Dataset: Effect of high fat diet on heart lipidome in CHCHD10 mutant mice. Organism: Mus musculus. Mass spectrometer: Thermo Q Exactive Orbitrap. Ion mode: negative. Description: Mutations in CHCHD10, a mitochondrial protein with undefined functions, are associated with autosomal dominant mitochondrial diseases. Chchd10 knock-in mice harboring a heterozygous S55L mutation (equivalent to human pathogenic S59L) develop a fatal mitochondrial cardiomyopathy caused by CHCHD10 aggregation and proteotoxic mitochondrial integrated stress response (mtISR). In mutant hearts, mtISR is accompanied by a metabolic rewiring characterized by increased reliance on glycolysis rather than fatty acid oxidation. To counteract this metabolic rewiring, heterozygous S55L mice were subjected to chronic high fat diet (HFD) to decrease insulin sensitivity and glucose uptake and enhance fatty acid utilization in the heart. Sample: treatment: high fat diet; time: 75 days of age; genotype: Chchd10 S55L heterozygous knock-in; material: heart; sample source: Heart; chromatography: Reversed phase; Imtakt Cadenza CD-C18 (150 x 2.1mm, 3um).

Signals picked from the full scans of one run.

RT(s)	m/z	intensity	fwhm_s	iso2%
983	883.5378	7.3e5	15	-
984	747.5662	5.3e7	12	12
984	815.5538	3.2e6	12	12
984	764.5557	1.9e6	10	12
984	687.5404	1.5e6	10	-
984	1450.1328	1.0e6	8	42
984	737.5375	1.0e6	10	-
989	856.5107	3.5e6	10	15
989	1537.0953	2.1e6	8	48
989	838.5411	8.8e5	13	-
990	834.5292	1.3e8	12	17
992	782.6380	1.3e7	10	11
992	776.5452	4.1e6	13	14
992	744.4980	9.1e5	11	-
995	843.5494	1.5e6	8	13
996	894.5471	2.3e6	8	19
996	766.5378	1.6e6	7	-
996	816.5319	1.3e6	11	43
997	826.5609	1.3e8	10	15
997	848.5432	1.1e6	13	-
1002	885.4778	2.7e6	14	-
1002	885.4335	1.2e6	13	-
1003	773.5817	4.6e6	11	12
1003	953.5366	3.7e6	14	20
1003	221.3901	1.4e6	14	-
1004	885.5500	4.8e8	13	16
1005	852.5762	3.5e7	13	16
1006	1570.0819	7.5e5	11	-
1006	1544.0705	7.4e5	10	-
1007	1526.0213	1.2e6	9	46
1008	762.5079	1.2e8	11	13
1008	911.5653	8.5e6	10	18
1008	830.4970	1.5e6	11	-
1012	1552.0369	1.8e6	7	61
1013	788.5239	1.2e8	10	14
1013	746.5133	2.4e6	10	-
1013	856.5113	1.9e6	8	21
1013	1578.0544	1.2e6	7	50
1014	1520.0692	1.3e6	9	41
1016	1546.0846	4.1e6	8	52
1018	834.5654	2.2e7	11	14
1018	1592.1263	1.2e6	7	-
1019	802.5608	2.7e8	13	14
1019	1560.1220	7.2e6	9	49
1019	200.6425	7.6e5	11	-
1020	870.5479	3.2e6	15	15
1020	742.5383	3.1e6	13	15
1020	792.5324	2.4e6	15	33
1020	721.5030	1.2e6	13	-
1020	720.4979	7.8e5	15	-
1023	861.5498	7.6e7	11	16
1023	810.5292	3.2e7	14	13
1023	1586.1372	4.3e6	8	53
1023	1505.0786	2.1e6	8	40
1023	819.5512	1.6e6	19	-
1023	768.5535	1.3e6	16	-
1023	1568.0898	1.1e6	9	-
1025	828.5764	1.4e8	11	14
1025	747.5186	8.7e7	11	12
1025	860.5810	2.3e6	10	-
1025	1594.1137	7.7e5	16	53
1025	1496.0429	7.3e5	8	40
1025	865.5801	7.2e5	11	-
1025	878.5547	6.9e5	11	-
1026	1531.0942	1.5e6	9	50
1026	818.5473	1.2e6	11	-
1028	836.5435	8.7e6	13	17
1029	896.5638	2.2e6	14	-
1030	814.5393	2.3e6	11	15
1030	815.5055	7.1e5	14	-
1031	824.5450	1.5e6	14	-
1031	845.5668	1.1e6	15	12
1035	797.5345	2.6e6	10	-
1036	749.5810	3.9e6	11	13
1036	722.5139	9.0e5	11	15
1038	738.5086	8.0e7	10	12
1038	836.5810	1.2e7	9	15
1038	878.5922	2.2e6	23	21
1038	806.4960	1.9e6	9	29
1038	818.5345	1.6e6	10	-
1038	1478.0232	9.3e5	7	43
1038	1522.0846	7.5e5	14	49
1039	854.5902	1.1e7	17	12
1041	786.5292	3.0e7	11	-
1042	852.5762	2.4e7	11	-
1042	862.5971	2.0e6	11	18
1042	1504.0381	1.6e6	8	44
1042	1572.1013	8.4e5	10	-
1045	764.5239	1.4e8	11	13
1045	832.5117	2.5e6	13	-
1045	1530.0525	2.4e6	9	43
1045	1573.1039	7.4e5	9	51
1046	911.5657	7.0e6	11	20
1046	1548.0995	1.1e6	13	46
1046	848.5450	6.8e5	13	-
1047	797.6046	1.3e7	11	13
1047	796.5982	1.0e6	10	-
1049	761.5823	1.7e6	11	12
1050	887.5657	1.1e8	11	18
1050	790.5376	5.7e6	16	15
1050	955.5536	1.4e6	11	20
1051	810.5656	2.2e7	10	14
1051	1223.7630	3.5e6	11	31
1054	776.5506	8.1e5	9	-
1056	836.5813	1.0e7	10	-
1056	840.5764	5.0e6	9	15
1057	1207.7685	9.1e6	9	27
1057	899.5657	3.4e6	9	14
1057	782.4956	1.6e6	9	16
1058	714.5084	7.6e7	9	11
1058	1430.0225	9.7e5	7	38
1060	1462.0282	3.6e6	9	46
1062	746.5135	2.7e8	11	13
1062	1494.0327	8.0e6	9	55
1062	814.5010	3.8e6	11	13
1062	580.4948	3.0e6	9	9
1062	809.5114	1.3e6	15	-
1062	597.4848	1.2e6	10	-
1062	1456.0380	9.5e5	9	41
1062	1512.0398	7.8e5	9	-
1062	1584.0652	6.8e5	9	-
1064	836.5450	2.4e7	13	18
1064	1488.0432	5.5e6	10	49
1064	776.5222	5.5e6	10	16
1066	740.5245	9.8e7	10	13
1066	1233.7834	1.3e6	11	42
1066	1482.0531	1.2e6	8	42
1067	812.5450	1.1e7	11	14
1067	1520.0480	4.7e6	8	48
1067	1514.0567	2.7e6	9	39
1067	918.5868	1.9e6	9	18
1067	808.5114	1.6e6	11	-
1067	839.5550	8.3e5	13	-
1068	772.5288	1.3e8	10	14
1068	1546.0620	1.7e6	8	53
1069	840.5164	2.2e6	9	15
1070	812.5818	5.2e6	11	16
1072	786.5651	7.7e6	10	12
1073	838.5967	7.2e6	9	15
1074	816.5769	1.3e7	10	16
1074	761.5340	2.5e6	10	12
1074	842.5915	1.1e6	13	10
1074	1580.1050	7.1e5	9	-
1075	854.5924	1.3e7	11	18
1076	913.5813	2.2e7	11	18
1076	895.5836	1.9e6	23	23
1076	904.6081	7.0e5	11	22
1077	819.5752	1.0e6	9	-
1079	878.5924	2.5e8	11	17
1079	764.5239	3.3e7	13	-
1079	946.5796	3.4e6	15	21
1079	868.5642	2.1e6	13	42
1079	799.5491	1.2e6	13	-
1079	1598.1159	9.1e5	10	-
1080	887.5652	2.9e7	11	16
1080	1582.1177	9.4e5	11	42
1082	922.5813	2.4e6	13	18
1082	1543.1457	7.2e5	8	47
1084	790.5393	3.1e7	10	14
1084	709.5523	2.4e7	9	9
1084	708.5461	1.5e6	10	-
1087	858.5275	7.9e5	9	-
1088	1556.1059	8.6e5	8	-
1089	766.5367	7.2e6	21	12
1089	836.5818	4.9e6	9	-
1089	788.5815	2.7e6	9	-
1090	790.5016	2.5e6	8	11
1090	1446.0337	1.5e6	8	52
1090	814.5966	1.1e6	11	-
1091	722.5136	1.1e8	10	11
1091	752.5233	7.2e6	9	12
1091	1456.0750	1.7e6	8	40
1092	894.5869	1.8e6	9	-
1092	1472.0484	1.8e6	8	52
1093	838.5602	1.7e7	10	15
1093	846.5481	1.2e6	9	14
1093	795.5501	1.0e6	13	-
1093	718.5388	7.9e5	9	16
1093	768.5315	7.9e5	6	30
1095	748.5289	1.1e8	10	13
1095	778.5608	7.6e7	9	12
1095	1482.0896	3.3e6	7	50
1095	816.5181	1.7e6	9	13
1095	760.5290	1.4e6	10	-
1095	1498.0641	1.3e6	7	41
1095	1512.1191	8.4e5	7	39
1096	592.5289	5.7e6	8	9
1096	1508.1059	2.9e6	7	46
1096	1538.1355	1.7e6	8	53
1097	872.5623	2.1e6	9	15
1097	1279.0686	1.7e6	9	45
1097	821.5663	1.3e6	10	17
1097	842.5941	1.1e6	7	-
1098	863.5654	1.1e7	10	14
1098	565.5099	2.5e6	9	31
1098	643.5262	1.4e6	16	11
1098	794.5457	1.3e6	10	-
1098	715.5719	8.9e5	10	-
1099	804.5766	1.9e8	10	13
1099	775.5976	3.5e7	10	12
1099	774.5449	9.8e6	11	-
1099	1564.1534	3.3e6	8	48
1099	744.5556	1.8e6	11	13
1099	1535.1827	1.0e6	7	67
1099	796.5493	8.5e5	13	-
1100	575.5386	6.0e7	10	7
1100	574.5325	4.1e6	10	-
1100	529.5328	2.3e6	9	-
1100	1558.1218	1.5e6	9	57
1100	1588.1487	8.1e5	9	87
1103	1585.1979	1.2e6	9	76
1104	854.5922	4.1e8	10	16
1104	794.5728	3.0e6	8	17
1104	844.5637	2.8e6	10	42
1104	213.6507	1.0e6	9	-
1105	922.5799	3.4e6	11	22
1106	880.6073	3.3e7	9	17
1106	871.5828	2.1e6	14	13
1107	728.5243	4.3e6	9	13
1107	1321.0795	1.8e6	6	44
1108	870.5856	1.8e6	8	-
1109	889.5815	7.2e6	9	17
1109	766.5400	5.3e6	11	12
1109	816.5550	2.8e6	11	17
1109	1550.1146	1.8e6	9	56
1109	902.5916	9.9e5	7	-
1111	801.6127	8.5e6	10	14
1112	698.5134	1.4e7	10	12
1112	750.5446	9.5e6	11	12
1112	760.5296	4.8e6	11	22
1112	1490.0596	1.3e6	7	58
1112	1547.1548	9.1e5	8	60
1112	1542.0866	8.1e5	7	56
1113	790.5399	6.1e8	10	14
1113	1582.0849	2.1e7	8	55
1113	858.5264	4.6e6	10	17
1113	853.5356	7.7e5	8	-
1114	776.5567	3.6e6	23	-
1115	788.5456	1.1e7	10	-
1115	724.5295	7.6e6	11	-
1115	858.6151	9.7e5	10	-
1116	1576.1319	1.8e7	9	56
1118	830.6580	2.1e6	13	-
1119	1510.1228	6.6e5	10	-
1120	847.5813	2.9e6	17	-
1120	207.6505	2.1e6	11	-
1120	838.5962	1.8e6	13	-
1120	862.5942	1.6e6	11	-
1121	830.5927	8.7e8	13	15
1121	770.5699	7.2e6	13	13
1121	775.5497	6.7e6	19	-
1121	207.9012	1.0e6	11	-
1122	820.5639	5.0e6	14	41
1122	830.9569	6.7e5	5	-
1123	848.5861	1.8e6	15	-
1124	898.5800	5.2e6	17	17
1124	874.5819	1.3e6	13	-
1124	892.6121	7.3e5	11	-
1127	748.5291	4.3e7	10	-
1127	1534.1209	2.8e6	8	57
1127	778.5380	9.0e5	8	-
1128	700.5286	9.5e5	10	-
1129	726.5446	1.2e6	9	-
1129	690.5084	7.9e5	9	-
1129	1502.1177	7.4e5	8	49
1130	774.5446	1.0e7	9	-
1131	716.5241	2.1e7	9	10
1131	1552.1320	8.3e6	9	50
1131	906.6233	3.2e6	9	22
1131	1251.7947	2.6e6	9	28
1131	1261.8152	1.6e6	8	32
1131	1516.0760	1.2e6	8	65
1131	814.5590	8.1e5	16	-
1132	801.5656	1.7e6	9	15
1132	1484.0693	1.4e6	9	50
1136	766.5398	7.3e8	11	13
1136	1534.0852	4.3e7	9	52
1136	834.5277	5.4e6	16	14
1136	840.6114	1.7e6	11	-
1136	864.6121	1.1e6	10	-
1137	880.6075	3.2e7	11	16
1137	1235.7994	3.7e6	10	38
1137	1560.0986	3.7e6	9	55
1137	1558.0821	1.5e6	14	-
1137	1556.0626	6.9e5	10	-
1138	736.5306	1.7e6	13	19
1138	777.6099	9.8e5	11	-
1139	792.5545	4.0e7	10	14
1140	1578.1471	7.7e6	9	44
1140	796.5836	8.2e5	10	-
1142	856.6076	8.3e7	10	16
1142	829.5338	8.6e5	15	-
1142	846.5771	7.5e5	9	-
1143	762.5694	1.2e6	10	-
1144	924.5961	1.4e6	11	21
1144	873.5993	6.9e5	10	-
1145	788.5808	6.6e6	9	-
1145	818.5929	6.0e6	9	14
1145	789.6137	3.0e6	9	18
1145	838.5964	2.3e6	9	-
1146	868.6068	2.9e6	8	16
1148	1510.0847	4.2e6	9	54
1148	1555.1512	2.2e6	8	17
1148	1528.1305	2.2e6	14	47
1148	770.5613	9.5e5	8	-
1148	805.5330	8.1e5	11	-
1150	810.5274	5.2e6	15	15
1152	742.5402	5.2e8	10	12
1152	1486.0857	2.4e7	8	48
1152	582.5105	1.7e7	9	8
1152	599.5011	3.2e6	14	-
1152	800.5594	2.3e6	11	-
1152	1280.0519	1.3e6	8	38
1153	1518.0902	1.3e7	9	49
1153	1494.0906	2.4e6	10	41
1153	764.5832	2.1e6	13	-
1153	780.5543	2.0e6	14	-
1154	804.5524	2.8e6	10	-
1155	774.5445	2.0e8	11	-
1155	750.5442	3.4e7	10	-
1155	1550.0952	2.8e6	9	70
1155	1526.0960	1.2e6	10	-
1155	1542.0824	8.4e5	13	-
1156	815.6306	1.3e6	11	-
1158	790.5962	4.3e6	11	13
1158	842.5319	2.5e6	10	-
1160	844.6077	1.2e7	10	15
1160	840.6129	1.8e6	9	13
1160	1580.1639	9.6e5	8	63
1160	814.5956	8.8e5	10	-
1161	882.6234	3.0e7	10	17
1161	608.5264	9.5e6	9	9
1161	625.5165	3.6e6	9	12
1161	598.4980	7.5e5	9	-
1162	818.5698	1.6e6	11	16
1163	1536.1003	1.5e6	11	-
1163	865.5809	1.2e6	14	25
1163	906.6241	1.2e6	9	-
1163	1568.1037	1.1e6	8	94
1165	1560.0991	6.7e5	10	-
1166	792.5554	1.9e8	10	14
1166	860.5432	3.7e6	13	15
1166	1586.1156	3.3e6	9	51
1168	753.5609	3.9e6	16	5
1168	762.5447	7.5e5	10	-
1169	1562.1148	1.9e6	8	46
1169	1538.1062	7.9e5	13	29
1170	768.5553	4.9e7	9	13
1170	1249.8158	1.4e6	8	36
1170	836.5435	1.2e6	9	20
1171	756.5549	1.1e6	12	-
1171	891.5978	9.3e5	9	16
1173	730.5401	1.6e6	9	15
1173	1544.1055	1.1e6	8	74
1173	816.6119	7.3e5	10	-
1174	674.5133	1.5e6	8	12
1175	1185.7354	3.7e7	9	29
1175	780.5547	5.0e6	9	13
1175	1520.1052	6.7e5	8	57
1176	750.5449	1.0e8	9	13
1176	700.5291	1.4e7	9	-
1176	818.5329	2.0e6	8	12
1176	1502.0959	1.3e6	7	48
1176	962.6792	7.5e5	9	25
1177	776.5603	3.8e7	11	-
1177	806.5927	2.1e7	9	15
1177	1528.1123	9.5e5	8	-
1178	1538.1529	3.7e6	9	50
1179	1594.1987	6.7e5	7	57
1181	1564.1677	1.7e6	9	50
1181	832.5425	1.6e6	11	-
1181	832.5020	7.8e5	11	-
1183	832.6083	3.5e8	11	15
1183	900.5957	5.0e6	13	17
1183	822.5804	3.0e6	11	41
1183	208.1545	8.6e5	11	-
1184	803.6294	4.4e7	10	14
1184	772.5844	3.0e6	10	-
1184	849.5971	2.7e6	15	15
1184	1591.2380	2.4e6	8	54
1184	743.6041	9.8e5	9	17
1185	584.5267	6.7e5	9	-
1188	702.5448	1.8e6	11	13
1188	871.6152	7.7e5	14	-
1189	855.6598	1.2e7	13	14
1189	756.5556	4.9e6	9	13
1189	1582.1783	1.5e6	8	51
1189	842.5902	8.9e5	14	-
1189	816.5772	7.3e5	15	-
1190	794.5712	5.5e7	10	14
1190	858.6233	4.8e7	14	16
1190	818.5711	3.2e6	9	-
1190	753.5639	2.5e6	12	-
1190	1211.7514	1.7e6	13	34
1190	1514.1530	8.2e5	9	52
1192	788.5618	9.4e5	9	-
1193	726.5451	4.4e7	9	12
1193	829.6453	2.2e7	12	15
1193	778.5762	1.2e7	10	12
1193	596.5264	1.5e6	9	-
